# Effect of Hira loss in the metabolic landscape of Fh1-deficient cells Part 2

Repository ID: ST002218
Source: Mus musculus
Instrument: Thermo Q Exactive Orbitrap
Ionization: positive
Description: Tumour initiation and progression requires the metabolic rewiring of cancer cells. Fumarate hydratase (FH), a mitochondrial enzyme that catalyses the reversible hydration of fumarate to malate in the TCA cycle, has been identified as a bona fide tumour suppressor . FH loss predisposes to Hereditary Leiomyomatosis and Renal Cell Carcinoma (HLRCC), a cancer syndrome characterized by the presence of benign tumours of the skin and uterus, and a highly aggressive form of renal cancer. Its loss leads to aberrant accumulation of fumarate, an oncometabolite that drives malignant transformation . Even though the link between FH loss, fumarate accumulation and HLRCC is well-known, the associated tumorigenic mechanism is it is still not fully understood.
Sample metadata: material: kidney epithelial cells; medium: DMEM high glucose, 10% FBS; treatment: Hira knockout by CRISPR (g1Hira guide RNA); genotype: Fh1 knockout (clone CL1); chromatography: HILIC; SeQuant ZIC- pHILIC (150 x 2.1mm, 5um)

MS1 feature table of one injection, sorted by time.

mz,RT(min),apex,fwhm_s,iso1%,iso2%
375.224,13.34,6.5e5,9,15,-
221.011,13.34,5.2e5,9,-,-
192.033,13.34,2.4e5,9,-,-
709.934,13.34,2.1e5,14,-,-
635.141,13.36,6.7e5,10,20,-
529.970,13.36,1.4e5,13,-,-
659.901,13.38,4.4e5,19,-,-
744.769,13.38,2.3e5,8,-,-
746.098,13.40,7.2e5,8,23,-
715.059,13.40,6.3e5,21,-,-
444.031,13.40,5.1e5,9,-,-
779.244,13.40,4.3e5,6,-,-
590.089,13.40,3.9e5,10,-,-
714.306,13.40,2.1e5,10,68,-
710.079,13.40,1.5e5,8,-,-
778.153,13.40,1.4e5,6,-,-
277.103,13.42,8.6e5,8,-,-
188.176,13.42,3.9e5,64,-,-
315.158,13.42,3.9e5,29,-,-
715.143,13.42,3.8e5,49,-,-
857.167,13.42,2.8e5,16,-,-
519.179,13.42,2.6e5,55,-,-
857.769,13.42,2.4e5,25,-,-
716.724,13.42,2.0e5,9,-,-
711.054,13.42,1.8e5,44,-,-
259.092,13.42,1.8e5,6,-,-
744.862,13.42,1.5e5,13,-,-
355.019,13.44,5.6e5,8,-,-
659.824,13.44,5.4e5,19,-,-
556.137,13.44,5.3e5,10,28,-
857.269,13.44,5.0e5,20,-,-
659.979,13.44,3.1e5,15,-,-
857.869,13.44,2.4e5,16,-,-
142.948,13.44,2.2e5,8,-,-
857.469,13.46,4.3e5,21,-,-
278.572,13.46,2.2e5,5,-,-
659.670,13.48,4.1e5,14,-,-
714.976,13.50,1.2e6,33,-,-
779.791,13.50,9.5e5,43,-,-
779.336,13.50,7.5e5,30,-,-
